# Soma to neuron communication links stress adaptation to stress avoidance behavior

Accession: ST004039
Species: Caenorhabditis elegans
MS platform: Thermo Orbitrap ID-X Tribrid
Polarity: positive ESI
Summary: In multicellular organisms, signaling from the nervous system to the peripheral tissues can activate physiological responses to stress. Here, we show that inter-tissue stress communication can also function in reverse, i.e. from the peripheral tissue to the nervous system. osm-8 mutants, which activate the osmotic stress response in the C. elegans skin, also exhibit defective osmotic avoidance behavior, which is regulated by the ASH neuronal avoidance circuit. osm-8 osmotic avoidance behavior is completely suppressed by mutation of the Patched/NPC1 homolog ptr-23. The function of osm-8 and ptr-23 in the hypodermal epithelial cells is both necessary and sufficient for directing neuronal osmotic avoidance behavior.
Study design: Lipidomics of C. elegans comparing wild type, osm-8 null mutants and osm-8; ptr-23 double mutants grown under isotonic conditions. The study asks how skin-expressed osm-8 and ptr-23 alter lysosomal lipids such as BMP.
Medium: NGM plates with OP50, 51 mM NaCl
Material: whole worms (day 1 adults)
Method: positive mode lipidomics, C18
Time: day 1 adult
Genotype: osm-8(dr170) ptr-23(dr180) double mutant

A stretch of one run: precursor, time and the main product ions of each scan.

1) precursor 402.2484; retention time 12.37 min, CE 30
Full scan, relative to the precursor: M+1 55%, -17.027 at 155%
75.542/100;
64.956/99;
78.120/94;
304.493/94;
331.599/89;
299.265/88;
218.825/86;
224.700/84;
66.408/82

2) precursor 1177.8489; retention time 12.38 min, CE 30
504.346/100;
490.330/76;
792.061/53;
589.523/38;
791.560/37;
184.074/35;
491.335/26;
1092.795/25;
198.090/24;
1078.780/21

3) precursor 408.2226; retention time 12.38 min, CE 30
117.673/100;
79.212/99;
140.242/95;
312.476/95;
267.869/95;
61.351/94;
140.229/88;
87.174/80

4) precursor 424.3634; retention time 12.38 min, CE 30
81.039/100;
54.924/83;
132.327/83;
82.069/82;
167.260/81;
123.423/78

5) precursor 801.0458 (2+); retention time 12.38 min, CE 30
184.073/100;
185.076/23;
504.346/16;
490.325/10;
186.078/10;
184.052/4;
505.347/4;
589.528/3;
242.882/2;
443.744/2

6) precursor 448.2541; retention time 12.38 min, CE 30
88.112/100;
162.343/90;
69.147/88;
130.864/81;
130.501/79;
207.313/79;
175.253/78;
93.935/75

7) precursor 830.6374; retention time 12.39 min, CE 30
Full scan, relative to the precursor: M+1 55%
184.073/100;
772.584/8

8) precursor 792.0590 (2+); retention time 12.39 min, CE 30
504.345/100;
490.328/80;
589.520/38;
184.073/32;
505.352/27;
651.534/23;
1093.804/23;
810.552/22;
160.705/21;
1573.993/18

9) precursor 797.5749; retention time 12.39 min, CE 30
184.073/100;
146.982/4;
86.096/4;
797.579/2

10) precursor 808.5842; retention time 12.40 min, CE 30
184.073/100;
129.564/7;
146.982/7;
86.097/7;
182.559/6

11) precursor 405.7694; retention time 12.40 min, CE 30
111.117/100;
97.101/99;
57.070/97;
83.086/79;
77.885/67;
128.117/66;
53.908/60

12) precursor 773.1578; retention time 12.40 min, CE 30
184.073/100;
185.076/4;
86.096/2
